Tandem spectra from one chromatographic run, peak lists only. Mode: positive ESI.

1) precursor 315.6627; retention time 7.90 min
Ion m/z;rel_int
141.048;0.171
219.109;0.147
233.151;0.173
291.146;1.000
300.151;0.146

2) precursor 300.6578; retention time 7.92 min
Ion m/z;rel_int
109.101;0.093
127.032;0.191
185.097;0.111
285.146;1.000

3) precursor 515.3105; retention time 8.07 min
Ion m/z;rel_int
95.085;0.118
109.101;0.056
121.100;0.039
128.070;0.051
135.117;0.068
191.178;0.126
204.063;0.039
220.059;0.047
324.130;0.037
515.311;1.000

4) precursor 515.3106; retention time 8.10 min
Ion m/z;rel_int
95.085;0.135
121.101;0.056
135.117;0.055
191.180;0.148
204.066;0.050
436.250;0.072
515.311;1.000

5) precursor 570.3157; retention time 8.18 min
Ion m/z;rel_int
95.060;0.048
95.085;0.049
109.063;0.033
110.071;0.089
112.087;0.044
128.071;0.035
135.117;0.037
178.097;0.244
179.099;0.036
191.179;0.369
192.182;0.047
211.107;0.037
229.118;0.060
246.087;1.000
247.090;0.146
248.102;0.190
249.105;0.036
378.130;0.032
382.161;0.052
438.275;0.117
567.317;0.033
570.317;0.678

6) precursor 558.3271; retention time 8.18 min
Ion m/z;rel_int
95.086;0.066
121.101;0.034
125.071;0.090
135.116;0.046
171.076;1.000
172.079;0.072
172.134;0.031
191.179;0.188
192.182;0.031
215.102;0.098
216.120;0.033
368.146;0.132
555.319;0.034
558.329;0.860

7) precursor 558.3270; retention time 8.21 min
Ion m/z;rel_int
95.085;0.063
125.070;0.104
135.116;0.045
171.076;1.000
172.079;0.094
172.132;0.064
191.179;0.226
215.102;0.056
368.146;0.120
555.323;0.064
558.328;0.823

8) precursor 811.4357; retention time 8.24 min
Ion m/z;rel_int
163.148;0.182
164.151;0.023
206.044;0.015
224.055;0.033
344.222;0.019
356.222;0.016
406.223;0.086
407.226;0.023
482.255;0.019
565.254;0.018
593.249;0.015
611.261;0.025
629.271;0.045
630.274;0.016
705.449;0.025
749.438;0.279
750.441;0.136
751.443;0.033
765.432;0.020
775.418;0.015
793.430;0.020
811.438;1.000

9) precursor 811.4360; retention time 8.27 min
Ion m/z;rel_int
163.148;0.191
164.151;0.024
224.056;0.030
344.222;0.019
356.223;0.019
362.233;0.015
406.223;0.086
407.227;0.018
482.254;0.017
611.260;0.027
629.271;0.053
630.275;0.017
705.447;0.021
706.453;0.015
713.416;0.014
749.438;0.275
750.441;0.145
751.444;0.033
765.433;0.022
775.417;0.017
793.430;0.021
811.438;1.000

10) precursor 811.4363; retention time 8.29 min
Ion m/z;rel_int
163.148;0.214
164.151;0.028
191.179;0.022
224.054;0.037
344.222;0.020
356.222;0.021
406.223;0.096
407.225;0.023
482.253;0.023
567.271;0.016
611.261;0.024
629.271;0.044
630.275;0.021
705.448;0.027
706.448;0.016
749.439;0.280
750.443;0.141
751.444;0.027
765.436;0.019
775.415;0.024
793.428;0.022
811.438;1.000

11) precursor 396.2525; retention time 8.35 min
Ion m/z;rel_int
95.085;0.030
151.049;0.063
190.049;0.050
191.179;0.030
204.065;0.512
205.072;0.282
206.079;0.145
207.112;0.535
208.116;0.061
394.237;0.266
396.253;1.000

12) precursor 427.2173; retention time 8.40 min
Ion m/z;rel_int
87.026;0.044
99.044;1.000
100.047;0.041
239.085;0.084
243.162;0.130
245.159;0.043
293.204;0.036
329.181;0.171
330.183;0.031
331.178;0.051
427.217;0.708

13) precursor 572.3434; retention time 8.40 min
Ion m/z;rel_int
95.085;0.034
112.087;0.042
135.116;0.028
139.086;0.150
185.091;0.938
186.095;0.086
191.179;0.156
225.124;0.032
227.113;0.033
230.136;0.039
321.107;0.031
348.064;0.028
363.130;0.035
540.253;0.047
569.321;0.038
570.351;0.043
572.344;1.000

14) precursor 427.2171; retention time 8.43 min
Ion m/z;rel_int
87.026;0.058
99.044;1.000
100.047;0.054
207.186;0.032
243.162;0.168
245.160;0.047
293.204;0.038
329.181;0.207
330.185;0.035
331.179;0.072
427.218;0.806

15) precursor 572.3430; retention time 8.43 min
Ion m/z;rel_int
70.065;0.041
95.085;0.053
111.091;0.036
112.087;0.037
135.116;0.030
139.086;0.164
185.092;0.951
186.095;0.082
191.180;0.139
225.123;0.054
227.113;0.030
230.137;0.058
363.131;0.041
382.165;0.033
570.354;0.059
572.345;1.000

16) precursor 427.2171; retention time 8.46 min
Ion m/z;rel_int
87.026;0.061
99.044;1.000
100.047;0.057
243.162;0.163
245.159;0.051
293.205;0.038
329.181;0.215
330.185;0.034
331.178;0.069
427.218;0.784

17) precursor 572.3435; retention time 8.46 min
Ion m/z;rel_int
70.065;0.047
95.085;0.048
111.092;0.034
112.087;0.031
139.086;0.151
185.092;0.954
186.095;0.096
191.179;0.185
225.123;0.112
227.113;0.032
230.137;0.038
363.131;0.034
378.167;0.057
382.163;0.049
570.354;0.093
572.345;1.000

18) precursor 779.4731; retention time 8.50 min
Ion m/z;rel_int
152.034;0.426
154.049;0.070
189.163;0.049
191.180;0.093
246.087;0.288
247.091;0.039
248.103;0.043
342.206;1.000
343.210;0.247
438.275;0.158
439.278;0.040
779.472;0.043

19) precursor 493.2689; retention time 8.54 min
Ion m/z;rel_int
148.039;0.030
152.071;0.033
284.079;0.042
285.087;0.058
301.082;0.241
302.089;0.907
303.094;0.186
304.095;0.031
493.270;1.000

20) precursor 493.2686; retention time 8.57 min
Ion m/z;rel_int
148.039;0.035
191.179;0.025
284.079;0.059
285.086;0.056
301.082;0.231
302.089;0.839
303.094;0.166
493.270;1.000

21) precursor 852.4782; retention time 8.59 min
Ion m/z;rel_int
191.179;0.147
246.087;1.000
247.090;0.137
248.102;0.117
438.275;0.677
439.278;0.184
440.282;0.032

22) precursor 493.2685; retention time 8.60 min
Ion m/z;rel_int
148.039;0.026
191.179;0.031
284.079;0.051
285.087;0.064
301.082;0.235
302.089;0.839
303.094;0.162
304.096;0.028
493.270;1.000

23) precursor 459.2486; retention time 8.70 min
Ion m/z;rel_int
70.065;0.198
95.085;0.041
112.086;0.094
191.179;0.058
206.081;0.031
208.096;0.030
266.136;0.033
457.317;1.000

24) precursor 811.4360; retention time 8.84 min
Ion m/z;rel_int
191.179;1.000
192.183;0.135
388.212;0.042
402.265;0.033
406.223;0.284
407.227;0.063
457.317;0.121
458.319;0.036
811.439;0.102

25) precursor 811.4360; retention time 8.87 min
Ion m/z;rel_int
95.085;0.033
163.148;0.037
191.179;1.000
192.182;0.138
388.213;0.043
402.263;0.040
406.222;0.275
407.226;0.064
457.318;0.169
458.321;0.052
811.438;0.093

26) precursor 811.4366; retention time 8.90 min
Ion m/z;rel_int
184.072;0.048
191.179;1.000
192.182;0.151
406.223;0.214
407.224;0.061
457.318;0.213
458.319;0.049
811.437;0.123

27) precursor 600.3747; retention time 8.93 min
Ion m/z;rel_int
95.086;0.040
112.086;0.055
167.118;0.179
191.179;0.216
213.123;0.609
214.127;0.066
410.119;0.089
600.376;1.000

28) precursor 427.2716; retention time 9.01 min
Ion m/z;rel_int
74.095;0.051
99.044;1.000
191.179;0.075
235.143;0.056
262.217;0.105
298.193;0.120
329.235;0.647
330.237;0.157
331.232;0.170
341.210;0.098
427.271;0.512

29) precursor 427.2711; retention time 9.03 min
Ion m/z;rel_int
95.085;0.059
99.044;1.000
100.047;0.052
191.179;0.075
262.215;0.102
298.193;0.103
329.235;0.609
330.237;0.154
331.232;0.177
341.210;0.085
427.272;0.520

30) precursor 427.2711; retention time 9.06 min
Ion m/z;rel_int
95.086;0.081
99.044;1.000
191.180;0.057
235.144;0.053
262.216;0.089
298.193;0.086
329.235;0.554
330.239;0.117
331.232;0.192
341.212;0.053
427.272;0.503

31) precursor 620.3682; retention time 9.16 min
Ion m/z;rel_int
191.179;0.860
229.134;0.432
275.138;1.000
428.181;0.823
540.007;0.554
558.017;0.267
620.369;0.744

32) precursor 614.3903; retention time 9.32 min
Ion m/z;rel_int
95.085;0.037
112.086;0.052
175.119;0.033
181.134;0.187
191.179;0.149
227.139;0.516
228.142;0.062
229.130;0.042
362.171;0.033
405.177;0.046
614.391;1.000

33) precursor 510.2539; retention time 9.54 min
Ion m/z;rel_int
99.044;1.000
100.048;0.051
104.107;0.168
184.073;0.104
248.200;0.044
284.177;0.078
298.194;0.053
412.219;0.400
413.222;0.119
414.216;0.136
508.341;0.048
510.256;0.588

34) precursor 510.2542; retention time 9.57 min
Ion m/z;rel_int
95.085;0.043
99.044;1.000
100.046;0.047
104.107;0.120
129.047;0.054
184.073;0.065
248.202;0.046
284.177;0.055
382.214;0.038
412.219;0.282
413.221;0.057
414.215;0.106
510.255;0.542

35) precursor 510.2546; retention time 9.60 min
Ion m/z;rel_int
95.085;0.038
99.044;1.000
100.047;0.063
104.107;0.098
184.073;0.061
248.200;0.041
284.178;0.050
382.214;0.042
412.218;0.252
413.221;0.062
414.216;0.093
510.255;0.450

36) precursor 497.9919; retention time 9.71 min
Ion m/z;rel_int
89.015;0.050
130.042;0.081
166.018;0.120
168.015;0.053
184.073;0.056
191.178;0.052
201.995;1.000
202.997;0.073
203.992;0.933
204.995;0.059
205.989;0.161
355.972;0.061
381.970;0.390
382.975;0.061
383.966;0.684
384.971;0.086
385.964;0.421
386.968;0.048
496.340;0.065

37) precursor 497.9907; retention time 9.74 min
Ion m/z;rel_int
89.015;0.041
104.107;0.068
130.041;0.085
152.986;0.044
166.018;0.117
168.015;0.056
184.073;0.104
201.995;1.000
202.998;0.045
203.992;0.878
204.996;0.048
205.989;0.169
355.970;0.041
381.970;0.272
382.974;0.033
383.966;0.457
384.970;0.070
385.964;0.286
496.340;0.111

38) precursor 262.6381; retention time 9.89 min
Ion m/z;rel_int
98.005;0.096
99.044;1.000
100.047;0.092
199.120;0.559
200.119;0.105

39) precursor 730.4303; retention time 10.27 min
Ion m/z;rel_int
169.049;0.161
189.016;1.000
189.163;0.133
190.018;0.049
191.178;0.042
339.195;0.073
357.206;0.614
358.209;0.126
377.173;0.047
379.188;0.975
380.191;0.116
397.199;0.046
727.475;0.046

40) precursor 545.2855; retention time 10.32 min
Ion m/z;rel_int
95.085;0.134
135.116;0.061
148.059;0.065
178.050;0.287
180.065;0.101
191.179;0.338
192.183;0.044
218.044;0.048
307.092;0.077
335.088;0.047
352.115;0.072
353.097;1.000
354.101;0.156
355.113;0.187
545.288;0.106

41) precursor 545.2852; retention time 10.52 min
Ion m/z;rel_int
95.086;0.139
109.101;0.045
178.050;0.174
191.179;0.355
192.183;0.052
218.044;0.088
220.059;0.050
353.098;1.000
354.102;0.135
355.111;0.054
545.285;0.114

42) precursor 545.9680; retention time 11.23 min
Ion m/z;rel_int
86.006;0.242
112.021;0.687
116.070;0.046
143.063;1.000
144.066;0.055
152.003;0.087
154.000;0.047
187.979;0.373
189.976;0.275
191.179;0.075
191.975;0.063
351.119;0.082
351.154;0.084
543.343;0.159
543.971;0.150
544.346;0.062
545.969;0.278

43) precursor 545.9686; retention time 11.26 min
Ion m/z;rel_int
86.006;0.236
95.085;0.032
112.021;0.732
116.026;0.032
122.976;0.033
143.063;1.000
144.066;0.069
145.060;0.031
152.002;0.085
153.999;0.037
187.979;0.390
189.976;0.335
191.180;0.039
191.974;0.051
351.117;0.037
351.155;0.038
403.912;0.033
543.344;0.052
543.971;0.143
545.968;0.312

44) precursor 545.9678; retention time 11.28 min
Ion m/z;rel_int
86.006;0.356
112.021;0.863
113.024;0.041
116.025;0.055
122.976;0.048
143.063;1.000
144.066;0.062
145.059;0.032
152.003;0.116
154.000;0.057
187.979;0.479
189.976;0.390
191.973;0.074
375.915;0.030
403.912;0.030
543.340;0.037
543.972;0.149
545.968;0.299

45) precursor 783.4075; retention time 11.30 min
Ion m/z;rel_int
184.073;0.040
189.015;0.129
237.036;0.168
379.187;1.000
380.191;0.251
381.195;0.036
427.209;0.427
428.212;0.098
783.410;0.042

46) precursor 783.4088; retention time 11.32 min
Ion m/z;rel_int
184.073;0.047
189.015;0.127
237.037;0.161
379.188;1.000
380.191;0.228
427.209;0.399
428.212;0.091

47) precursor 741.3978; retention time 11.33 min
Ion m/z;rel_int
189.015;0.128
379.187;1.000
380.191;0.262
381.194;0.045

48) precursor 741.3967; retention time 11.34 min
Ion m/z;rel_int
189.015;0.130
379.188;1.000
380.191;0.255
381.195;0.047

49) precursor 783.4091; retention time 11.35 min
Ion m/z;rel_int
184.073;0.038
189.016;0.117
237.037;0.151
379.188;1.000
380.191;0.221
381.194;0.034
427.210;0.376
428.213;0.073

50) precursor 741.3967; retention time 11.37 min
Ion m/z;rel_int
189.016;0.139
379.188;1.000
380.191;0.242
381.194;0.045

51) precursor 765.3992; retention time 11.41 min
Ion m/z;rel_int
184.073;0.055
189.015;0.141
191.179;0.031
379.188;1.000
380.191;0.226
400.247;0.031

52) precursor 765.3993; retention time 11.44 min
Ion m/z;rel_int
184.073;0.048
189.015;0.143
379.187;1.000
380.191;0.195
381.194;0.032
384.230;0.038
400.248;0.048

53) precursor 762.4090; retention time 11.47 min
Ion m/z;rel_int
184.073;0.255
189.016;0.135
379.188;1.000
380.191;0.201
384.232;0.031
400.248;0.076
404.196;0.092
406.197;0.036
760.586;0.048

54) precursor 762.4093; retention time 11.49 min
Ion m/z;rel_int
184.073;0.224
189.016;0.143
379.188;1.000
380.191;0.197
384.230;0.048
400.249;0.054
404.196;0.082
406.207;0.036
760.584;0.037

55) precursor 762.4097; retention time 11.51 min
Ion m/z;rel_int
184.073;0.223
189.016;0.158
379.188;1.000
380.191;0.212
384.230;0.037
400.249;0.039
404.196;0.079
406.204;0.033
760.586;0.037

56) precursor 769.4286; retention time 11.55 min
Ion m/z;rel_int
116.070;0.036
189.016;0.115
379.188;1.000
380.191;0.221
381.196;0.035
384.229;0.107
385.234;0.030
386.229;0.048
406.211;0.059

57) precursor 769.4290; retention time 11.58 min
Ion m/z;rel_int
189.015;0.114
379.187;1.000
380.191;0.230
381.195;0.032
384.229;0.064

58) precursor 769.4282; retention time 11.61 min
Ion m/z;rel_int
189.016;0.118
379.188;1.000
380.192;0.234
381.195;0.037
384.230;0.087
386.228;0.031

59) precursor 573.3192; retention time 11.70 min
Ion m/z;rel_int
95.086;0.079
148.060;0.043
191.179;0.379
192.182;0.048
206.081;0.412
208.097;0.183
263.103;0.076
277.118;0.045
335.123;0.049
380.145;0.241
381.129;1.000
382.133;0.191
383.141;0.050
573.318;0.144

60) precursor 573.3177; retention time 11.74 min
Ion m/z;rel_int
95.085;0.110
135.116;0.045
148.061;0.046
164.034;0.030
178.086;0.037
191.179;0.287
206.081;0.317
207.086;0.032
208.097;0.134
277.117;0.031
335.124;0.051
380.145;0.214
381.129;1.000
382.133;0.159
383.142;0.050
573.318;0.120

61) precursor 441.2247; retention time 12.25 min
Ion m/z;rel_int
95.086;0.052
109.100;0.029
175.111;0.035
191.179;0.056
211.089;0.036
213.086;0.029
246.087;0.114
250.071;0.054
406.250;0.049
407.253;0.031
408.248;0.041
438.277;0.039
441.224;1.000

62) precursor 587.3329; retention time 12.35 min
Ion m/z;rel_int
95.086;0.089
121.101;0.046
135.117;0.049
148.060;0.066
152.034;0.052
191.179;0.276
192.183;0.048
220.096;0.312
221.100;0.042
222.112;0.139
349.139;0.035
394.162;0.043
395.145;1.000
396.148;0.200
397.157;0.073
587.333;0.133

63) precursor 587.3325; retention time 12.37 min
Ion m/z;rel_int
95.085;0.101
109.101;0.036
135.116;0.047
148.060;0.056
152.034;0.041
191.179;0.240
192.182;0.042
220.096;0.303
221.101;0.032
222.112;0.127
349.139;0.035
394.161;0.041
395.144;1.000
396.147;0.208
397.153;0.047
587.332;0.145

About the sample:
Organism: Dactylospongia (sponge)
Study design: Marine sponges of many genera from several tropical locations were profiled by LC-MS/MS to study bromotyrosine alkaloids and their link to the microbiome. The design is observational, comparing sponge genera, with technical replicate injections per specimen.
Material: frozen sponge tissue
Method: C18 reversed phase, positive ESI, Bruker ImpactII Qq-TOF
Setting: Solomon Islands
Extract: dichloromethane-methanol (1:1)
Title: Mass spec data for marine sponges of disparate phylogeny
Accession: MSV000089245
